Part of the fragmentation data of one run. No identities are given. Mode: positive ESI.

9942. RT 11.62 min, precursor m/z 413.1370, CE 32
142.939 <999>, 301.141 <113>

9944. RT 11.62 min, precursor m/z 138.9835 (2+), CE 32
62.692 <851>, 93.612 <999>

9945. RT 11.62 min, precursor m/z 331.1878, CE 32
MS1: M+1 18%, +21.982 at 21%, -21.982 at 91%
70.963 <532>, 74.094 <533>, 98.985 <999>, 173.099 <597>, 189.782 <687>, 302.775 <555>, 313.179 <802>

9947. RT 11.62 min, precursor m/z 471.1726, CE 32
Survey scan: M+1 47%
80.948 <53>, 136.923 <173>, 154.934 <131>, 164.921 <205>, 327.165 <303>, 345.173 <181>, 363.186 <70>, 407.120 <292>, 425.132 <905>, 439.152 <46>, 443.141 <999>

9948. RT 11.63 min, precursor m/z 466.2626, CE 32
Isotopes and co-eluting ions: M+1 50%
76.987 <46>, 80.949 <56>, 86.097 <136>, 109.038 <57>, 109.066 <47>, 132.103 <218>, 155.085 <62>, 157.104 <60>, 181.106 <63>, 189.803 <58>, 199.113 <131>, 217.123 <530>, 235.135 <57>, 422.293 <86>, 466.267 <999>

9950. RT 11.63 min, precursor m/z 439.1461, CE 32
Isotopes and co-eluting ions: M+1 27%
56.965 <66>, 136.922 <195>, 145.007 <54>, 154.934 <220>, 172.944 <115>, 327.163 <395>, 339.194 <131>, 341.207 <75>, 345.175 <347>, 363.188 <92>, 407.118 <448>, 421.169 <169>, 425.131 <999>

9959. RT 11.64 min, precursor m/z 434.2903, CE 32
100.934 <150>, 333.814 <147>, 343.057 <158>, 434.294 <999>

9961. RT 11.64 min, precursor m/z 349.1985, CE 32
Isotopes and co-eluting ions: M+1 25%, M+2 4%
272.982 <9>, 295.228 <9>, 349.197 <999>

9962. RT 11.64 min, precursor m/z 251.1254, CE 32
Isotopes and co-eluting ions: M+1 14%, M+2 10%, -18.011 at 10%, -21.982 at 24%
50.972 <103>, 80.948 <155>, 84.960 <182>, 98.985 <248>, 107.913 <114>, 143.001 <205>, 161.011 <363>, 173.011 <521>, 173.044 <121>, 174.953 <139>, 188.970 <493>, 191.062 <171>, 193.085 <134>, 206.980 <999>, 218.979 <486>, 219.019 <163>, 219.057 <188>, 223.071 <143>, 236.990 <662>

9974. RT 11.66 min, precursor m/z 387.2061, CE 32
141.068 <42>, 239.096 <56>, 241.078 <59>, 257.104 <72>, 259.086 <51>, 291.731 <40>, 351.190 <61>, 355.187 <726>, 363.891 <40>, 369.104 <58>, 369.205 <94>, 373.174 <55>, 375.769 <42>, 387.212 <999>

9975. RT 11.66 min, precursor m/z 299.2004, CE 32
66.944 <76>, 73.047 <99>, 75.918 <75>, 84.960 <185>, 131.086 <108>, 183.117 <88>, 201.129 <91>, 215.143 <163>, 241.112 <224>, 254.846 <151>, 255.858 <185>, 265.028 <105>, 267.090 <136>, 272.858 <156>, 281.052 <221>, 281.189 <175>, 283.046 <262>, 285.027 <239>, 285.101 <198>, 285.860 <154>, 299.203 <999>

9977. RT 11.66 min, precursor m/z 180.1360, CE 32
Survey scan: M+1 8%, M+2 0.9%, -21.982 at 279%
84.960 <999>, 87.944 <61>, 88.953 <77>, 100.952 <123>, 102.969 <131>, 116.985 <144>, 117.955 <41>, 145.966 <54>, 180.138 <43>

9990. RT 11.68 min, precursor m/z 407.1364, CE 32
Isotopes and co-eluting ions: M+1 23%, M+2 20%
83.056 <306>, 185.012 <474>, 380.262 <308>, 389.142 <999>, 407.133 <395>

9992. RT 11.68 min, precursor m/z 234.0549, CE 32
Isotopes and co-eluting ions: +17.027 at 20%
55.935 <259>, 72.937 <403>, 84.960 <474>, 89.940 <172>, 90.948 <361>, 99.045 <146>, 100.991 <167>, 102.948 <173>, 116.964 <188>, 128.965 <147>, 132.958 <185>, 142.979 <178>, 145.050 <902>, 158.975 <245>, 173.051 <209>, 174.053 <762>, 202.011 <161>, 202.048 <999>, 206.019 <165>, 220.028 <389>

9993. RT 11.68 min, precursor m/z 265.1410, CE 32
84.959 <613>, 96.938 <222>, 146.975 <336>, 172.972 <243>, 190.981 <231>, 194.910 <247>, 202.984 <459>, 203.883 <192>, 206.870 <169>, 208.884 <271>, 214.035 <177>, 220.998 <999>, 227.952 <368>, 232.997 <301>, 234.961 <205>, 237.908 <619>, 247.163 <387>, 251.011 <458>, 251.922 <212>

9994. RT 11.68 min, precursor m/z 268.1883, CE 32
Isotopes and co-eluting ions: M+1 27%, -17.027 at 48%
64.000 <49>, 68.905 <58>, 80.948 <69>, 84.960 <111>, 222.899 <110>, 236.161 <58>, 268.189 <999>

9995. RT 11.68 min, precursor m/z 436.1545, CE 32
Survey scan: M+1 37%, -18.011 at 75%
239.104 <999>, 240.935 <972>

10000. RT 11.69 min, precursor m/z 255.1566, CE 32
80.948 <238>, 84.960 <999>, 102.971 <131>, 139.073 <418>, 164.990 <121>, 168.927 <164>, 196.920 <320>, 196.957 <162>, 203.936 <130>, 208.978 <198>, 211.025 <125>, 212.946 <158>, 213.010 <365>, 214.928 <135>, 222.997 <265>, 223.062 <214>, 223.131 <404>, 225.044 <195>, 226.924 <105>, 227.024 <314>, 237.149 <232>, 240.940 <691>, 241.039 <340>, 241.950 <180>

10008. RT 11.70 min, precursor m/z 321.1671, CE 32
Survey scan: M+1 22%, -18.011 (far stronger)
80.949 <68>, 90.875 <60>, 126.875 <63>, 204.875 <70>, 216.875 <67>, 222.883 <104>, 303.229 <108>, 307.170 <92>, 321.165 <999>

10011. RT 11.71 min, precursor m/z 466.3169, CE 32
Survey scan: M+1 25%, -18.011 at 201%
80.948 <189>, 86.096 <249>, 132.103 <225>, 199.113 <298>, 217.123 <999>, 315.808 <230>, 374.926 <188>, 449.816 <228>

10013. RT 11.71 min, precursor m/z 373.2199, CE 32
80.948 <179>, 111.015 <157>, 124.996 <163>, 266.319 <164>, 355.191 <999>

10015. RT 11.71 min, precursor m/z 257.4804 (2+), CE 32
81.070 <43>, 83.086 <42>, 84.960 <49>, 95.086 <48>, 107.086 <41>, 163.148 <142>, 173.133 <49>, 180.175 <132>, 181.159 <85>, 198.185 <48>, 208.169 <57>, 226.180 <999>, 242.929 <172>, 259.190 <146>

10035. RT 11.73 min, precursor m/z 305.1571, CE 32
51.940 <54>, 67.935 <87>, 84.938 <31>, 84.958 <32>, 144.957 <27>, 185.871 <34>, 201.865 <117>, 202.873 <294>, 203.880 <117>, 208.885 <31>, 216.890 <46>, 217.857 <37>, 218.869 <501>, 219.876 <134>, 220.884 <488>, 221.885 <79>, 230.866 <64>, 234.898 <96>, 242.901 <47>, 276.853 <69>, 290.962 <117>, 305.158 <999>

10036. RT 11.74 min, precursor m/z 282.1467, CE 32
56.965 <163>, 75.032 <187>, 75.041 <145>, 84.960 <210>, 149.963 <141>, 197.895 <178>, 235.906 <188>, 250.178 <979>, 253.881 <262>, 254.145 <248>, 256.160 <432>, 264.127 <999>

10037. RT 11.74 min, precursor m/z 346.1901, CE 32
128.984 <58>, 282.138 <653>, 288.154 <149>, 297.954 <97>, 300.148 <999>, 314.161 <84>, 318.156 <77>

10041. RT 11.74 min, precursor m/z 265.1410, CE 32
80.949 <225>, 84.960 <716>, 124.867 <207>, 144.958 <232>, 146.975 <340>, 172.974 <313>, 202.983 <617>, 208.882 <327>, 219.901 <357>, 220.996 <999>, 227.953 <348>, 232.997 <702>, 237.911 <644>, 251.008 <444>

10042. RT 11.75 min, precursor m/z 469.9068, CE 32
190.079 <559>, 203.881 <999>, 217.856 <589>, 373.167 <751>, 393.858 <584>, 451.174 <599>, 455.884 <831>

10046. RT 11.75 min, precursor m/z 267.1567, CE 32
50.942 <95>, 65.985 <92>, 169.084 <274>, 235.129 <999>, 249.148 <209>, 253.075 <595>, 253.129 <128>

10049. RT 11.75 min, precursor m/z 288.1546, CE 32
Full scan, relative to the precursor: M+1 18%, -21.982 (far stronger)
84.960 <101>, 99.044 <97>, 106.086 <64>, 196.957 <36>, 199.169 <47>, 219.867 <37>, 288.154 <999>

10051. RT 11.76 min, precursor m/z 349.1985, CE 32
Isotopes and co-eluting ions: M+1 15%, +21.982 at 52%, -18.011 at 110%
50.537 <923>, 222.724 <908>, 247.894 <999>, 282.598 <984>

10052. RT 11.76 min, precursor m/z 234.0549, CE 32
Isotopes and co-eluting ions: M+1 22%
55.935 <419>, 71.929 <185>, 72.937 <424>, 84.960 <248>, 90.948 <260>, 107.897 <173>, 128.964 <181>, 132.958 <213>, 142.979 <275>, 145.050 <999>, 150.969 <235>, 156.040 <276>, 165.991 <197>, 174.052 <570>, 192.063 <156>, 201.042 <163>, 202.048 <954>, 220.028 <437>

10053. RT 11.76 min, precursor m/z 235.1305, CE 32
57.070 <73>, 72.937 <68>, 80.910 <61>, 84.959 <243>, 100.991 <71>, 119.087 <82>, 129.138 <62>, 145.016 <66>, 163.027 <112>, 167.202 <74>, 179.108 <106>, 188.967 <90>, 189.044 <228>, 202.898 <78>, 202.984 <71>, 203.054 <95>, 206.928 <94>, 207.054 <275>, 221.030 <90>, 235.129 <999>

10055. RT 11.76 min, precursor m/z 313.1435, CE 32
80.948 <60>, 84.959 <40>, 91.054 <400>, 145.965 <44>, 149.024 <189>, 218.863 <48>, 265.017 <59>, 281.050 <240>, 283.029 <165>, 296.955 <58>, 297.045 <80>, 299.061 <999>, 300.066 <42>

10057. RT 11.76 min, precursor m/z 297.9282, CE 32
55.935 <116>, 57.935 <174>, 72.937 <141>, 73.047 <172>, 84.960 <163>, 100.943 <103>, 203.866 <155>, 253.866 <999>, 265.017 <177>, 267.001 <157>, 271.879 <171>, 281.055 <155>, 282.053 <270>, 283.030 <271>, 283.915 <263>, 284.028 <420>, 284.170 <173>

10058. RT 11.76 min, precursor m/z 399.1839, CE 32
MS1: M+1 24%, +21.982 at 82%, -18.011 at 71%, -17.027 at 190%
84.081 <627>, 299.197 <999>, 302.787 <845>, 348.751 <752>

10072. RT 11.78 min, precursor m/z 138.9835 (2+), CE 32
101.378 <873>, 118.433 <809>, 171.205 <881>, 208.130 <999>

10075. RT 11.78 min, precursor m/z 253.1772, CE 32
84.960 <422>, 98.984 <124>, 163.007 <111>, 175.007 <99>, 182.997 <92>, 221.152 <999>, 238.945 <269>

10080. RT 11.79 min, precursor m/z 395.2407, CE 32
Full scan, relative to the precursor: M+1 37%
61.462 <910>, 91.458 <814>, 95.638 <999>, 100.938 <987>

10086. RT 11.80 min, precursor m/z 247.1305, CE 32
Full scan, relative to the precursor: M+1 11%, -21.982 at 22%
84.960 <199>, 86.031 <43>, 153.922 <57>, 158.928 <175>, 168.924 <39>, 171.006 <145>, 183.913 <106>, 184.913 <184>, 186.927 <83>, 189.018 <100>, 200.945 <102>, 201.017 <117>, 202.924 <67>, 203.032 <111>, 204.936 <85>, 214.918 <72>, 214.960 <81>, 215.028 <57>, 218.956 <118>, 219.027 <251>, 219.090 <50>, 232.925 <234>, 232.974 <48>, 233.043 <313>, 247.130 <999>

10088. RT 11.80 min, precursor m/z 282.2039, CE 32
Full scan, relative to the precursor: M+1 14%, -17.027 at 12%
250.178 <999>, 253.881 <42>, 269.104 <89>, 282.205 <750>

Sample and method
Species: Homo sapiens
MS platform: Thermo Q Exactive HF-X Orbitrap
Sample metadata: material: seminal plasma; birth outcome: Not-live birth; clinical group: low semen quality; chromatography: Reversed phase; Acquity UPLC HSS T3 C18 (100 x 2.1mm, 1.8um)
Data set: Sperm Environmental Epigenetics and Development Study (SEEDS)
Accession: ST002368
